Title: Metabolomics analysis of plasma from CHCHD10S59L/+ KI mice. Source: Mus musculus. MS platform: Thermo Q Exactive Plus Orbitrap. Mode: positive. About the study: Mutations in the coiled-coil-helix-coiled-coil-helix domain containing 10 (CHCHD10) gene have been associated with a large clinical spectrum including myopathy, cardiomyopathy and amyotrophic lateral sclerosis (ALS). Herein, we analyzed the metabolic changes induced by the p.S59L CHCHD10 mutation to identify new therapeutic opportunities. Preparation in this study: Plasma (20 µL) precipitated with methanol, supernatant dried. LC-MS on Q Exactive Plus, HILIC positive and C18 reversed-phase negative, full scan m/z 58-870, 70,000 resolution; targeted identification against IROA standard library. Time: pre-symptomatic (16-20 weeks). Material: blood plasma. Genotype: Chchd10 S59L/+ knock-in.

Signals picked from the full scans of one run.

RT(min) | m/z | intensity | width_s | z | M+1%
1.05 | 154.050 | 5.0e5 | 3 | - | -
1.05 | 132.045 | 3.4e5 | 3 | - | -
1.06 | 264.054 | 1.1e6 | 3 | 1 | 10
1.09 | 250.039 | 3.7e5 | 3 | - | -
1.10 | 740.549 | 1.5e6 | 3 | 1 | 51
1.10 | 577.521 | 6.1e5 | 4 | - | -
1.10 | 720.595 | 5.4e5 | 3 | 1 | 33
1.10 | 790.658 | 4.2e5 | 3 | 1 | 55
1.10 | 766.659 | 3.7e5 | 2 | - | -
1.10 | 711.576 | 3.3e5 | 3 | - | -
1.10 | 722.613 | 1.2e6 | 4 | 1 | 54
1.10 | 679.569 | 1.1e6 | 3 | 1 | 51
1.10 | 384.371 | 5.5e5 | 5 | - | -
1.10 | 575.505 | 5.3e5 | 4 | 1 | 50
1.10 | 336.312 | 4.4e5 | 3 | - | -
1.10 | 601.521 | 3.8e5 | 4 | - | -
1.10 | 671.579 | 3.6e5 | 3 | - | -
1.11 | 693.548 | 1.5e6 | 3 | 1 | 27
1.11 | 712.592 | 8.4e5 | 4 | - | -
1.11 | 678.556 | 7.4e5 | 3 | - | -
1.11 | 734.573 | 6.0e5 | 3 | - | -
1.11 | 802.588 | 3.9e5 | 4 | - | -
1.11 | 185.133 | 3.7e5 | 5 | - | -
1.11 | 631.497 | 3.4e5 | 3 | - | -
1.11 | 352.221 | 1.8e6 | 4 | - | -
1.11 | 687.574 | 1.7e6 | 3 | 1 | 55
1.11 | 760.590 | 9.6e5 | 3 | 1 | 51
1.11 | 787.595 | 9.2e5 | 4 | 1 | 40
1.11 | 385.338 | 8.4e5 | 4 | - | -
1.11 | 235.170 | 7.6e5 | 7 | - | -
1.11 | 750.568 | 7.3e5 | 3 | - | -
1.11 | 291.196 | 6.6e5 | 8 | - | -
1.11 | 162.136 | 5.1e5 | 6 | - | -
1.11 | 636.559 | 4.7e5 | 3 | - | -
1.11 | 381.353 | 4.5e5 | 5 | - | -
1.11 | 682.615 | 3.7e5 | 2 | - | -
1.11 | 820.632 | 3.5e5 | 3 | - | -
1.12 | 770.595 | 2.2e6 | 5 | - | -
1.12 | 632.397 | 1.7e6 | 3 | - | -
1.12 | 784.576 | 1.5e6 | 4 | 1 | 55
1.12 | 279.196 | 1.3e6 | 3 | 1 | 22
1.12 | 299.201 | 1.2e6 | 5 | - | -
1.12 | 869.377 | 1.2e6 | 3 | - | -
1.12 | 343.228 | 9.9e5 | 4 | - | -
1.12 | 261.186 | 9.9e5 | 4 | - | -
1.12 | 257.227 | 9.2e5 | 5 | - | -
1.12 | 189.164 | 9.2e5 | 5 | - | -
1.12 | 219.175 | 7.3e5 | 4 | - | -
1.12 | 648.392 | 6.4e5 | 3 | - | -
1.12 | 229.196 | 6.1e5 | 5 | - | -
1.12 | 201.164 | 6.1e5 | 7 | - | -
1.12 | 397.384 | 5.8e5 | 5 | - | -
1.12 | 686.560 | 5.1e5 | 3 | - | -
1.12 | 728.584 | 4.8e5 | 3 | 1 | 67
1.12 | 283.206 | 4.4e5 | 5 | - | -
1.12 | 209.118 | 4.1e5 | 4 | - | -
1.12 | 772.604 | 4.0e5 | 3 | - | -
1.12 | 706.616 | 3.7e5 | 3 | - | -
1.12 | 647.542 | 3.6e5 | 3 | - | -
1.12 | 615.370 | 1.9e6 | 3 | 1 | 44
1.12 | 714.606 | 1.0e6 | 4 | 1 | 51
1.12 | 800.570 | 6.9e5 | 4 | - | -
1.12 | 233.227 | 6.6e5 | 5 | - | -
1.12 | 713.595 | 5.6e5 | 3 | - | -
1.12 | 219.102 | 5.1e5 | 6 | - | -
1.12 | 762.602 | 5.0e5 | 4 | 1 | 69
1.12 | 695.563 | 4.7e5 | 3 | - | -
1.12 | 120.089 | 3.5e5 | 5 | - | -
1.12 | 634.543 | 3.4e5 | 3 | - | -
1.13 | 778.600 | 1.8e6 | 4 | 1 | 50
1.13 | 677.553 | 1.6e6 | 3 | - | -
1.13 | 243.211 | 1.4e6 | 5 | 1 | 25
1.13 | 703.568 | 1.3e6 | 4 | 1 | 50
1.13 | 357.207 | 1.3e6 | 4 | 1 | 31
1.13 | 205.123 | 1.3e6 | 4 | - | -
1.13 | 701.553 | 1.3e6 | 4 | 1 | 63
1.13 | 717.548 | 1.0e6 | 4 | 1 | 49
1.13 | 792.580 | 9.6e5 | 4 | 1 | 65
1.13 | 743.563 | 9.0e5 | 3 | 1 | 53
1.13 | 203.180 | 8.8e5 | 5 | - | -
1.13 | 143.086 | 7.5e5 | 5 | - | -
1.13 | 766.564 | 7.4e5 | 3 | 1 | 53
1.13 | 219.211 | 7.1e5 | 5 | - | -
1.13 | 685.559 | 6.8e5 | 3 | - | -
1.13 | 546.402 | 6.6e5 | 3 | - | -
1.13 | 215.180 | 6.6e5 | 5 | - | -
1.13 | 167.071 | 6.4e5 | 7 | - | -
1.13 | 141.070 | 6.2e5 | 6 | - | -
1.13 | 794.591 | 5.5e5 | 4 | - | -
1.13 | 287.274 | 5.3e5 | 4 | - | -
1.13 | 590.483 | 5.0e5 | 3 | - | -
1.13 | 205.196 | 4.9e5 | 5 | - | -
1.13 | 195.102 | 4.7e5 | 5 | - | -
1.13 | 287.201 | 4.7e5 | 3 | - | -
1.13 | 217.196 | 4.7e5 | 5 | - | -
1.13 | 169.102 | 4.5e5 | 6 | - | -
1.13 | 742.556 | 4.5e5 | 3 | - | -
1.13 | 710.573 | 4.3e5 | 3 | - | -
1.13 | 568.474 | 4.2e5 | 2 | - | -
1.13 | 683.544 | 4.1e5 | 3 | - | -
